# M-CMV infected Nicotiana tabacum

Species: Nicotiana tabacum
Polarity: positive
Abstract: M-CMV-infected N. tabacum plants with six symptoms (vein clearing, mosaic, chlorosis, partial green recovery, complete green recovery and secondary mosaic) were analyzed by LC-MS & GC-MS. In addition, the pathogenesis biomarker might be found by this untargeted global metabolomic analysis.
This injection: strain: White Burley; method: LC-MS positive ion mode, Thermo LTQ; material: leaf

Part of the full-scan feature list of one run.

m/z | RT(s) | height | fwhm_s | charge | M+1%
684.9 | 39 | 1.4e4 | 1 | - | -
616.8 | 39 | 1.4e4 | 3 | - | -
790.7 | 39 | 1.4e4 | 1 | - | -
283.1 | 39 | 1.3e4 | 2 | - | -
655.8 | 39 | 1.3e4 | 2 | - | -
934.4 | 39 | 1.3e4 | 2 | - | -
622.8 | 39 | 1.2e4 | 3 | - | -
108.9 | 39 | 1.2e4 | 3 | - | -
952.4 | 39 | 1.2e4 | 2 | - | -
598.8 | 39 | 1.2e4 | 1 | - | -
979.4 | 39 | 1.2e4 | 1 | - | -
722.8 | 39 | 1.1e4 | 1 | - | -
477.1 | 39 | 1.1e4 | 2 | - | -
518.0 | 39 | 1.1e4 | 2 | - | -
514.9 | 39 | 1.1e4 | 2 | - | -
608.3 | 39 | 1.0e4 | 2 | - | -
809.6 | 39 | 1.0e4 | 3 | - | -
743.7 | 39 | 9.9e3 | 3 | - | -
721.9 | 39 | 9.8e3 | 2 | - | -
720.7 | 39 | 9.7e3 | 1 | - | -
676.5 | 39 | 9.6e3 | 1 | - | -
342.2 | 39 | 2.8e4 | 1 | - | -
341.0 | 39 | 2.4e4 | 1 | - | -
428.9 | 39 | 1.4e4 | 5 | - | -
793.0 | 39 | 1.4e4 | 2 | - | -
918.9 | 39 | 1.1e4 | 4 | - | -
433.1 | 39 | 1.1e4 | 1 | - | -
664.7 | 39 | 1.0e4 | 2 | - | -
761.7 | 39 | 9.9e3 | 4 | - | -
391.0 | 39 | 2.3e4 | 3 | - | -
130.0 | 40 | 4.0e4 | 2 | - | -
320.9 | 40 | 4.0e4 | 2 | - | -
277.0 | 40 | 2.2e4 | 2 | - | -
152.1 | 40 | 5.7e4 | 4 | - | -
189.1 | 40 | 3.0e4 | 2 | - | -
299.9 | 40 | 2.6e4 | 2 | - | -
306.3 | 40 | 1.8e4 | 2 | - | -
305.4 | 40 | 1.6e4 | 3 | - | -
333.3 | 41 | 1.2e4 | 3 | - | -
428.2 | 41 | 1.2e4 | 3 | - | -
186.1 | 41 | 3.6e4 | 27 | - | -
246.4 | 41 | 2.2e4 | 3 | - | -
221.2 | 41 | 1.3e4 | 5 | - | -
349.4 | 41 | 1.2e4 | 3 | - | -
291.1 | 41 | 1.1e4 | 2 | - | -
268.1 | 41 | 1.0e4 | 5 | - | -
151.1 | 42 | 4.8e4 | 6 | - | -
332.2 | 42 | 3.3e4 | 3 | - | -
114.1 | 42 | 2.0e4 | 2 | - | -
350.2 | 42 | 1.5e4 | 3 | - | -
258.2 | 42 | 1.3e4 | 2 | - | -
140.1 | 42 | 1.2e4 | 4 | - | -
275.2 | 42 | 1.0e4 | 2 | - | -
286.1 | 42 | 4.3e4 | 4 | - | -
177.1 | 42 | 4.0e4 | 3 | - | -
85.0 | 42 | 2.7e4 | 3 | - | -
195.1 | 42 | 2.4e4 | 4 | - | -
127.1 | 42 | 2.3e4 | 7 | - | -
325.1 | 42 | 2.2e4 | 2 | 1 | 19
97.0 | 42 | 1.4e4 | 3 | - | -
334.2 | 42 | 1.3e4 | 4 | - | -
285.2 | 42 | 1.3e4 | 3 | - | -
228.1 | 43 | 3.1e4 | 3 | 1 | 25
220.1 | 43 | 1.9e4 | 4 | - | -
179.2 | 43 | 5.4e4 | 3 | - | -
222.1 | 43 | 4.2e4 | 2 | - | -
101.0 | 43 | 4.1e4 | 28 | - | -
100.1 | 43 | 2.6e4 | 2 | - | -
256.2 | 43 | 1.4e4 | 3 | - | -
395.2 | 43 | 1.2e4 | 5 | - | -
310.2 | 43 | 5.3e4 | 2 | 1 | 19
129.0 | 43 | 3.8e4 | 2 | - | -
146.1 | 43 | 2.0e4 | 3 | - | -
362.3 | 43 | 1.6e4 | 2 | 1 | 30
269.1 | 43 | 1.2e4 | 2 | - | -
108.0 | 43 | 1.2e4 | 12 | - | -
110.1 | 44 | 1.4e4 | 3 | - | -
160.2 | 44 | 5.8e4 | 2 | - | -
111.0 | 44 | 1.5e4 | 7 | - | -
372.4 | 44 | 1.3e4 | 4 | - | -
234.1 | 45 | 5.7e4 | 2 | - | -
360.2 | 45 | 3.5e4 | 5 | 1 | 17
337.2 | 45 | 3.3e4 | 2 | - | -
417.0 | 45 | 1.7e4 | 2 | 1 | 20
278.5 | 45 | 2.0e4 | 5 | - | -
235.2 | 45 | 1.7e4 | 2 | - | -
394.0 | 45 | 1.7e4 | 3 | - | -
230.4 | 45 | 1.1e4 | 2 | - | -
370.2 | 46 | 4.0e4 | 2 | 1 | 36
115.1 | 46 | 3.6e4 | 5 | - | -
308.1 | 46 | 2.5e4 | 2 | - | -
276.2 | 46 | 1.3e4 | 3 | - | -
161.1 | 46 | 3.7e4 | 2 | - | -
99.0 | 46 | 3.2e4 | 9 | - | -
125.0 | 46 | 1.4e4 | 6 | - | -
369.5 | 46 | 1.9e4 | 2 | - | -
196.1 | 46 | 1.1e4 | 7 | - | -
244.2 | 47 | 1.1e4 | 2 | - | -
274.2 | 48 | 3.4e4 | 3 | 1 | 18
225.0 | 48 | 2.1e4 | 5 | - | -
